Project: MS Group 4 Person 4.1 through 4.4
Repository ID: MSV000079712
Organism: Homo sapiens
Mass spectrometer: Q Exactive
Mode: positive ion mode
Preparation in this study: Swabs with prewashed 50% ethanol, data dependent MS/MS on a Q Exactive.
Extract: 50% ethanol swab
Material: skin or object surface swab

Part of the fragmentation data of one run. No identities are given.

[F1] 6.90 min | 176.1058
m/z, intensity
82.053, 25.4
83.061, 2.7
93.045, 6.1
94.053, 15.6
95.061, 17.1
108.069, 6.6
109.040, 2.9
110.072, 4.3
120.056, 5.0
122.071, 2.6
134.071, 46.5
135.079, 100.0
136.074, 2.7
136.085, 9.3
137.082, 4.4
153.090, 5.6
161.082, 6.6
176.106, 68.4

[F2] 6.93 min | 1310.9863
m/z, intensity
87.045, 3.9
97.103, 3.4
99.082, 4.7
101.098, 11.4
115.077, 6.3
115.112, 70.0
116.116, 4.0
117.091, 40.0
118.096, 3.4
159.140, 4.1
173.154, 100.0
174.157, 8.5
175.133, 11.8
231.195, 10.9
233.175, 5.4
289.240, 3.3
447.347, 8.4
448.354, 2.1

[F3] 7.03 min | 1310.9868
m/z, intensity
87.045, 3.5
97.103, 4.5
99.082, 5.2
101.096, 12.8
115.076, 7.6
115.112, 73.6
116.116, 3.2
117.091, 50.5
118.096, 1.4
157.124, 1.8
159.140, 4.0
173.154, 100.0
174.157, 10.2
175.133, 10.1
231.195, 12.6
233.178, 6.2
447.347, 10.1
448.357, 1.9

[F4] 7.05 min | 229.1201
m/z, intensity
81.046, 6.4
106.040, 11.6
110.072, 10.2
122.073, 7.9
130.966, 7.7
147.068, 33.7
147.081, 16.0
148.089, 12.6
149.082, 14.6
161.084, 6.8
163.098, 6.5
165.008, 7.2
165.963, 8.7
187.098, 34.9
188.108, 100.0
189.113, 14.2
190.108, 8.0
229.123, 28.0

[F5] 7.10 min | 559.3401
m/z, intensity
85.077, 4.0
89.061, 3.8
95.051, 8.1
127.021, 8.0
128.923, 9.4
149.096, 6.9
183.084, 5.3
188.980, 4.3
204.954, 12.9
222.965, 86.8
223.971, 7.9
224.964, 5.4
261.018, 5.5
278.984, 3.4
279.027, 100.0
280.030, 18.3
281.028, 6.1
335.090, 17.8

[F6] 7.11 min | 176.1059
m/z, intensity
82.053, 25.2
83.061, 2.7
93.045, 5.4
94.053, 12.6
95.061, 15.5
108.069, 6.1
109.040, 2.7
110.072, 3.1
120.056, 4.6
122.071, 2.5
134.071, 40.3
135.079, 100.0
136.074, 2.2
136.085, 8.3
137.082, 3.5
153.090, 5.6
161.082, 6.3
176.106, 69.7

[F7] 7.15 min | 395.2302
m/z, intensity
87.045, 14.7
116.973, 44.8
133.087, 13.6
158.996, 21.6
173.013, 47.5
174.990, 51.3
177.008, 43.7
187.029, 13.0
189.006, 66.0
199.029, 15.0
209.086, 13.0
303.233, 13.8
331.177, 90.7
333.178, 23.8
349.194, 72.7
349.241, 100.0
350.198, 15.7
350.241, 24.9

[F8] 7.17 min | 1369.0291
m/z, intensity
99.082, 2.9
101.097, 5.0
115.076, 4.3
115.112, 57.2
117.091, 40.3
141.950, 2.1
173.154, 100.0
174.158, 7.5
175.135, 4.2
214.866, 2.1
231.200, 8.7
395.692, 2.5
447.353, 4.2

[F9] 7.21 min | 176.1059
m/z, intensity
82.053, 29.1
83.061, 3.2
93.045, 5.9
94.053, 15.3
95.061, 17.0
108.069, 7.3
109.040, 2.8
110.072, 3.7
120.056, 4.3
122.071, 2.8
134.071, 41.5
135.079, 100.0
136.074, 2.5
136.085, 9.3
137.082, 4.3
153.090, 4.7
161.082, 6.6
176.106, 70.0

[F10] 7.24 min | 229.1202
m/z, intensity
106.040, 13.1
110.072, 7.6
120.057, 6.1
122.072, 7.6
130.968, 6.9
147.068, 35.6
147.081, 22.2
148.088, 10.8
149.082, 11.2
161.082, 7.8
163.100, 6.9
165.011, 6.3
165.965, 9.2
187.098, 35.2
188.108, 100.0
189.113, 16.5
190.108, 9.1
229.123, 28.8

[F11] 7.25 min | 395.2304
m/z, intensity
89.061, 23.7
116.973, 12.2
116.986, 9.6
131.002, 9.9
133.087, 13.2
173.013, 28.3
174.992, 24.9
177.007, 14.4
189.006, 55.7
191.003, 9.5
303.234, 22.3
331.177, 74.9
333.177, 23.8
349.194, 50.4
349.241, 100.0
350.244, 27.4
351.189, 11.0
367.202, 11.7

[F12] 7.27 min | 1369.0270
m/z, intensity
87.045, 2.7
97.103, 3.0
99.082, 6.8
101.098, 11.6
115.076, 5.1
115.112, 64.2
116.117, 2.7
117.091, 47.0
159.140, 2.6
173.154, 100.0
174.160, 8.6
175.136, 7.2
231.199, 8.0
233.176, 2.8
447.355, 6.6
678.703, 1.8
842.645, 1.8
1005.160, 1.8

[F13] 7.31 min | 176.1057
m/z, intensity
82.053, 26.9
83.061, 2.8
93.045, 5.6
94.053, 13.6
95.061, 16.3
108.069, 6.6
109.040, 2.9
110.072, 3.7
120.056, 4.6
122.071, 2.3
134.071, 42.2
135.079, 100.0
136.085, 9.6
137.082, 4.6
149.082, 2.4
153.090, 5.3
161.082, 6.6
176.106, 71.5

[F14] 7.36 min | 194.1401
m/z, intensity
85.077, 54.2
89.060, 30.8
97.076, 46.0
98.072, 30.9
109.076, 32.3
110.072, 66.2
111.092, 81.6
112.087, 100.0
124.087, 32.3
135.046, 32.3
136.087, 86.0
138.103, 34.1
149.084, 50.5
151.100, 41.9
152.118, 29.6
153.113, 67.8
177.113, 63.7
194.143, 85.5

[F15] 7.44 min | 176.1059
m/z, intensity
82.053, 29.2
83.061, 3.5
93.045, 6.3
94.053, 14.6
95.061, 17.6
108.069, 7.6
109.040, 2.7
110.072, 4.4
120.056, 5.1
122.071, 3.2
134.071, 44.3
135.079, 100.0
136.074, 3.6
136.086, 11.5
137.082, 4.6
153.090, 4.7
161.082, 7.6
176.106, 69.9

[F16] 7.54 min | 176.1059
m/z, intensity
82.053, 30.2
83.061, 3.8
93.045, 6.5
94.053, 14.2
95.061, 18.7
108.068, 7.5
110.072, 5.5
120.056, 5.6
122.072, 3.5
134.071, 45.8
135.079, 100.0
136.074, 4.2
136.086, 13.0
137.082, 6.6
149.082, 3.2
153.090, 5.0
161.082, 7.4
176.106, 71.6

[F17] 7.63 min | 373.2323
m/z, intensity
89.061, 2.8
90.977, 93.5
110.073, 3.6
158.966, 2.9
179.888, 3.1
218.136, 2.5
248.923, 2.6
283.268, 16.9
284.271, 5.8
286.315, 3.5
327.193, 6.3
327.226, 100.0
328.230, 30.0
329.246, 4.1
373.237, 31.8

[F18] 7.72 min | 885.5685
m/z, intensity
323.086, 10.2
357.261, 5.3
367.113, 11.3
401.288, 9.5
411.140, 10.6
427.302, 5.2
445.314, 14.2
455.164, 5.7
471.328, 5.2
489.340, 19.5
490.344, 5.9
515.359, 4.7
533.366, 17.9
577.392, 10.7
621.416, 10.9
665.444, 8.2
819.506, 6.0
885.566, 100.0

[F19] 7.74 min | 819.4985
m/z, intensity
80.948, 3.4
82.946, 1.4
90.978, 6.7
140.070, 1.6
158.964, 6.2
216.922, 11.1
218.920, 4.2
226.951, 11.4
352.904, 2.7
412.862, 1.8
420.890, 1.4
577.393, 4.0
685.400, 2.0
751.454, 1.8
751.953, 1.7
786.476, 5.5
786.975, 4.2
819.497, 100.0

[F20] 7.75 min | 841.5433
m/z, intensity
90.978, 18.9
158.964, 19.3
226.951, 36.7
323.086, 7.5
367.112, 8.9
401.288, 6.5
411.137, 5.5
445.314, 10.0
489.338, 12.0
533.366, 10.2
559.382, 6.8
577.392, 13.8
621.418, 31.8
622.421, 13.4
775.471, 27.6
808.480, 7.1
808.991, 7.1
841.540, 100.0

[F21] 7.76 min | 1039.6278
m/z, intensity
90.977, 32.3
158.966, 27.0
216.926, 6.7
218.922, 4.1
226.931, 2.7
226.951, 47.5
227.956, 1.4
294.942, 1.5
296.866, 1.0
301.217, 1.1
342.736, 1.1
362.927, 7.8
430.921, 4.2
543.871, 1.2
565.139, 4.6
597.854, 1.1
903.602, 1.8
1039.628, 100.0

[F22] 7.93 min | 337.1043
m/z, intensity
118.944, 5.8
149.073, 23.4
164.950, 11.5
213.117, 14.8
246.892, 10.5
248.886, 9.8
272.872, 22.1
274.869, 14.8
290.877, 27.5
292.880, 20.3
296.150, 38.8
308.807, 18.8
314.822, 9.4
314.857, 4.9
315.892, 16.1
318.798, 10.0
326.822, 5.5
337.104, 100.0

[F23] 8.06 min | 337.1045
m/z, intensity
124.977, 3.3
151.151, 3.5
274.868, 4.3
290.881, 3.8
292.878, 3.9
297.879, 4.2
308.812, 4.1
314.823, 4.2
314.857, 4.3
315.885, 26.5
326.127, 3.3
337.105, 100.0

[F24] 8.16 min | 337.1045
m/z, intensity
122.989, 3.0
244.890, 3.7
290.879, 4.3
296.152, 5.5
297.877, 4.3
313.852, 3.6
314.824, 4.0
315.885, 24.0
337.104, 100.0

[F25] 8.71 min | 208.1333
m/z, intensity
84.961, 14.5
86.061, 4.7
107.050, 4.9
143.998, 3.5
149.060, 72.2
150.066, 9.7
151.113, 3.7
152.917, 2.8
174.987, 13.5
184.969, 65.0
185.928, 30.8
185.972, 4.9
186.922, 4.9
186.938, 9.8
192.105, 12.9
203.938, 100.0
204.940, 3.5
208.137, 70.5

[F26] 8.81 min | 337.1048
m/z, intensity
76.806, 3.9
82.988, 4.0
107.377, 4.1
315.890, 17.1
337.105, 100.0

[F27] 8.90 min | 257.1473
m/z, intensity
84.961, 2.2
135.138, 1.4
140.068, 100.0
141.073, 3.5
194.946, 2.6
197.893, 5.4
203.886, 1.9
205.806, 1.6
215.903, 6.3
217.963, 6.4
218.931, 1.6
220.981, 1.4
234.955, 7.4
252.932, 1.6
253.881, 13.2
257.148, 12.2

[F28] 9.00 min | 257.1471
m/z, intensity
78.110, 1.8
140.068, 100.0
141.073, 7.2
143.828, 1.8
194.946, 3.0
197.893, 9.2
200.921, 1.7
206.937, 1.9
215.904, 2.7
217.960, 12.0
233.896, 3.6
234.955, 7.1
253.885, 9.4
257.151, 11.2
